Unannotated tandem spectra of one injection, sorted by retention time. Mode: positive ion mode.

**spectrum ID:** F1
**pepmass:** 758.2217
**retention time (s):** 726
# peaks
117.0959 | 100
175.1382 | 91
402.2628 | 67
409.2725 | 75
431.2816 | 74
433.2790 | 68
438.2924 | 80
447.2972 | 88
460.3074 | 70
467.3121 | 68
489.3265 | 87
505.3375 | 78
518.3511 | 77
547.3677 | 68
563.3779 | 71
665.4517 | 67
723.4952 | 66
737.5008 | 83

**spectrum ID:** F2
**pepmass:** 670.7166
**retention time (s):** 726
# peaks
99.0868 | 75
117.0948 | 71
175.1369 | 79
391.2379 | 60
438.2903 | 77
446.2889 | 64
467.3131 | 64
475.3032 | 65
496.3281 | 67
497.3228 | 69
504.3285 | 77
511.3363 | 59
519.3311 | 81
525.3544 | 100
526.3465 | 74
569.3890 | 61
584.3862 | 72
598.4017 | 71

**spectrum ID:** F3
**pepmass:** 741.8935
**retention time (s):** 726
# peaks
117.0963 | 58
175.1373 | 43
380.2494 | 51
389.2549 | 62
409.2708 | 88
438.2916 | 100
438.7905 | 46
447.2962 | 76
467.3122 | 85
496.3325 | 83
496.8370 | 45
505.3363 | 61
525.3544 | 76
554.3752 | 56
563.3790 | 55
621.4210 | 53
679.4639 | 67
737.5061 | 67

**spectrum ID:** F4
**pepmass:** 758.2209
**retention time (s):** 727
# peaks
117.0961 | 100
157.1265 | 53
175.1369 | 90
380.2493 | 62
389.2500 | 57
402.2629 | 55
409.2712 | 62
431.2823 | 67
438.2913 | 79
447.2932 | 69
460.3038 | 83
467.3101 | 72
489.3264 | 71
496.3343 | 59
518.3455 | 61
679.4609 | 62
723.4913 | 59
737.5032 | 69

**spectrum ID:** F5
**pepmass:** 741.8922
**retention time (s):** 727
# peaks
117.0957 | 49
175.1375 | 49
380.2478 | 57
389.2533 | 49
409.2700 | 91
438.2897 | 100
447.2940 | 75
467.3103 | 95
467.8123 | 42
496.3304 | 80
496.8345 | 43
505.3363 | 59
525.3528 | 58
554.3736 | 50
563.3789 | 50
621.4209 | 51
679.4634 | 67
737.5019 | 71

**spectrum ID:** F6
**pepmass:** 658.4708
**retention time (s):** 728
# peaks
115.0801 | 25
117.0967 | 24
175.1371 | 26
226.9558 | 26
388.2509 | 24
405.2456 | 22
424.2727 | 28
467.3123 | 29
475.3033 | 25
496.3283 | 24
511.3330 | 28
525.3552 | 26
569.3853 | 26
655.9385 | 32
656.1887 | 100
656.4438 | 71
656.6923 | 24
656.9432 | 32

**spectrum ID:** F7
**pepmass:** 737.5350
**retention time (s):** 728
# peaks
99.0857 | 36
117.0964 | 97
157.1254 | 46
175.1370 | 76
186.1276 | 38
233.1790 | 54
380.2507 | 35
389.2544 | 55
409.2722 | 56
438.2925 | 78
447.2942 | 100
467.3124 | 70
496.3313 | 78
505.3373 | 94
525.3549 | 39
563.3765 | 71
621.4205 | 67
679.4604 | 66

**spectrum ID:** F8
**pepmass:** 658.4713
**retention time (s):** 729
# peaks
117.0966 | 49
175.1387 | 51
216.9261 | 57
395.2509 | 50
405.2479 | 41
424.2753 | 41
453.2984 | 41
482.3143 | 41
540.3610 | 60
554.3728 | 46
555.3716 | 45
562.3810 | 60
569.3817 | 46
637.4177 | 42
645.1829 | 48
656.1911 | 66
656.4407 | 100
656.6892 | 44

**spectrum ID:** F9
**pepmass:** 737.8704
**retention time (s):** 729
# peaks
117.0963 | 100
157.1263 | 45
175.1366 | 66
186.1290 | 40
380.2494 | 48
389.2533 | 71
409.2706 | 70
438.2920 | 85
447.2953 | 86
467.3134 | 83
467.8122 | 37
496.3335 | 77
505.3389 | 82
525.3551 | 52
554.3745 | 42
563.3802 | 72
621.4209 | 71
679.4601 | 74

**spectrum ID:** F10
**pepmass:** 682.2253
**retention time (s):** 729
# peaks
117.0955 | 67
133.0903 | 48
186.1286 | 47
380.2493 | 61
389.2554 | 46
409.2701 | 55
447.2932 | 48
467.3086 | 47
475.3045 | 49
489.3290 | 54
518.3498 | 59
525.3504 | 60
540.3604 | 49
547.3682 | 62
554.3777 | 45
563.3723 | 46
585.3765 | 47
679.4574 | 100

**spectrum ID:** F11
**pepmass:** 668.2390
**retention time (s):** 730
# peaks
117.0959 | 44
175.1386 | 33
226.9554 | 47
233.1778 | 28
409.2724 | 29
438.2933 | 29
453.2991 | 32
467.3123 | 28
496.3312 | 30
497.3205 | 28
554.8757 | 25
621.4084 | 25
648.4456 | 25
648.6885 | 40
665.9578 | 74
666.2117 | 100
666.4623 | 95
666.7104 | 44

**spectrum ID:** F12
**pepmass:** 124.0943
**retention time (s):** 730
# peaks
79.0601 | 4
83.0676 | 20
106.0701 | 6
107.0769 | 14
121.0934 | 7
122.1017 | 23
124.0922 | 100

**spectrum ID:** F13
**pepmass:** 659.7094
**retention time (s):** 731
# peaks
99.0867 | 43
117.0954 | 100
157.1275 | 46
175.1388 | 52
226.9579 | 53
252.8833 | 45
389.2534 | 42
395.2564 | 56
409.2682 | 49
446.2891 | 59
467.3135 | 47
482.3219 | 55
511.3385 | 44
533.3531 | 47
562.3719 | 53
621.4229 | 48
656.1981 | 46
656.4525 | 53

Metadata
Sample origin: Mus musculus
Instrument: impact
Time: day 21 post-infection
Infection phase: post
Latitude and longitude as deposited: 32.84 N, 117.26 W
Method: LC-MS C18 positive ESI, maXis Impact
Extract: 50% methanol
Material: feces
Health: Chagas disease (infected)
Treatment: Trypanosoma cruzi infection (CL+Luc)
Accession: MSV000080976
